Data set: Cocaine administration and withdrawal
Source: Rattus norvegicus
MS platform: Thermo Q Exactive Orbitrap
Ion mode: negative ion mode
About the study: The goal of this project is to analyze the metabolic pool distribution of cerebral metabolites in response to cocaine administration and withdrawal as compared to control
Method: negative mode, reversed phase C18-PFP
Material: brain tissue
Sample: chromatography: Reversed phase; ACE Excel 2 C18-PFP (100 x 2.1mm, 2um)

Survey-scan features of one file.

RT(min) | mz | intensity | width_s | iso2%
0.55 | 233.0 | 1.1e5 | 2 | 5
0.58 | 133.0 | 2.7e5 | 3 | -
0.58 | 431.0 | 8.1e4 | 3 | -
0.59 | 171.0 | 5.8e5 | 2 | -
0.59 | 269.0 | 4.4e5 | 2 | -
0.59 | 292.9 | 3.5e5 | 2 | -
0.59 | 366.8 | 3.2e5 | 2 | -
0.59 | 117.0 | 3.0e5 | 2 | 2
0.59 | 259.0 | 2.1e5 | 3 | 8
0.59 | 356.9 | 2.0e5 | 2 | -
0.59 | 147.1 | 2.0e5 | 3 | -
0.59 | 343.0 | 1.1e5 | 2 | 4
0.59 | 390.7 | 1.0e5 | 2 | -
0.59 | 471.9 | 9.6e4 | 2 | -
0.59 | 454.7 | 9.0e4 | 2 | -
0.59 | 115.0 | 8.0e4 | 3 | -
0.59 | 440.8 | 6.2e4 | 4 | -
0.59 | 87.0 | 5.8e4 | 3 | -
0.59 | 528.7 | 4.6e4 | 2 | -
0.59 | 464.5 | 4.5e4 | 1 | -
0.59 | 145.0 | 9.1e5 | 2 | -
0.59 | 96.9 | 6.8e5 | 2 | -
0.59 | 300.0 | 3.4e5 | 2 | -
0.59 | 397.9 | 2.6e5 | 2 | -
0.59 | 101.0 | 2.5e5 | 2 | -
0.59 | 174.0 | 1.3e5 | 2 | -
0.59 | 243.0 | 1.0e5 | 2 | -
0.59 | 495.7 | 9.6e4 | 2 | -
0.59 | 131.1 | 6.3e4 | 2 | -
0.60 | 188.1 | 8.0e4 | 2 | -
0.60 | 518.9 | 6.7e4 | 4 | -
0.60 | 378.0 | 4.9e4 | 2 | -
0.60 | 475.9 | 4.8e4 | 2 | -
0.60 | 504.8 | 4.5e4 | 2 | -
0.60 | 175.1 | 4.4e4 | 2 | -
0.60 | 336.0 | 4.1e4 | 2 | -
0.60 | 549.9 | 4.1e4 | 2 | -
0.60 | 312.1 | 4.1e4 | 2 | -
0.60 | 238.0 | 1.9e5 | 2 | -
0.60 | 157.0 | 1.3e5 | 2 | 18
0.60 | 420.9 | 7.7e4 | 2 | -
0.60 | 280.1 | 7.7e4 | 2 | -
0.60 | 800.9 | 4.4e4 | 2 | -
0.60 | 757.8 | 4.3e4 | 2 | 23
0.60 | 378.9 | 4.1e4 | 2 | -
0.61 | 333.1 | 2.2e6 | 2 | 3
0.61 | 146.0 | 1.5e6 | 2 | -
0.61 | 244.0 | 7.6e5 | 2 | -
0.61 | 140.0 | 4.7e5 | 2 | 2
0.61 | 258.0 | 2.7e5 | 2 | -
0.61 | 469.9 | 2.3e5 | 2 | -
0.61 | 565.1 | 1.6e5 | 2 | -
0.61 | 323.1 | 1.3e5 | 2 | -
0.61 | 464.0 | 1.2e5 | 2 | -
0.61 | 281.1 | 1.1e5 | 2 | -
0.61 | 604.8 | 1.1e5 | 2 | -
0.61 | 561.8 | 8.9e4 | 2 | -
0.61 | 426.9 | 8.8e4 | 2 | -
0.61 | 102.1 | 8.6e4 | 2 | -
0.61 | 287.1 | 8.2e4 | 2 | -
0.61 | 656.8 | 8.2e4 | 2 | -
0.61 | 132.1 | 6.6e4 | 2 | -
0.61 | 128.1 | 4.8e4 | 2 | -
0.61 | 241.1 | 4.4e4 | 2 | -
0.61 | 793.9 | 4.1e4 | 1 | -
0.61 | 745.0 | 4.1e4 | 2 | -
0.62 | 218.0 | 2.2e5 | 2 | -
0.62 | 329.0 | 1.5e5 | 2 | -
0.62 | 220.1 | 7.7e4 | 2 | -
0.62 | 364.9 | 4.9e4 | 2 | -
0.62 | 659.0 | 4.2e4 | 2 | -
0.62 | 282.1 | 4.0e4 | 6 | -
0.62 | 154.1 | 3.9e4 | 2 | -
0.62 | 195.0 | 1.4e6 | 2 | 2
0.62 | 165.0 | 2.5e5 | 2 | -
0.63 | 606.1 | 2.9e5 | 2 | 8
0.63 | 135.1 | 1.4e5 | 2 | -
0.64 | 131.0 | 7.7e4 | 4 | -
0.64 | 236.1 | 6.8e4 | 2 | -
0.64 | 628.1 | 5.4e4 | 2 | -
0.64 | 292.1 | 5.1e4 | 2 | -
0.64 | 314.0 | 4.4e4 | 2 | -
0.64 | 377.1 | 3.9e4 | 2 | -
0.64 | 124.0 | 4.3e5 | 3 | 4
0.64 | 245.0 | 1.7e5 | 3 | -
0.64 | 104.0 | 1.2e5 | 2 | -
0.64 | 228.9 | 7.3e4 | 2 | -
0.64 | 224.1 | 6.1e4 | 2 | -
0.64 | 208.1 | 5.6e4 | 2 | -
0.64 | 361.0 | 4.1e4 | 4 | -
0.64 | 642.0 | 4.0e4 | 3 | -
0.64 | 458.0 | 3.9e4 | 2 | -
0.65 | 214.1 | 8.0e5 | 2 | -
0.65 | 145.0 | 7.7e5 | 2 | -
0.65 | 88.0 | 9.2e4 | 2 | -
0.65 | 304.0 | 6.8e4 | 3 | -
0.65 | 284.0 | 5.1e4 | 2 | -
0.65 | 388.9 | 4.4e4 | 3 | -
0.65 | 291.1 | 4.1e4 | 2 | -
0.66 | 332.1 | 2.3e5 | 3 | -
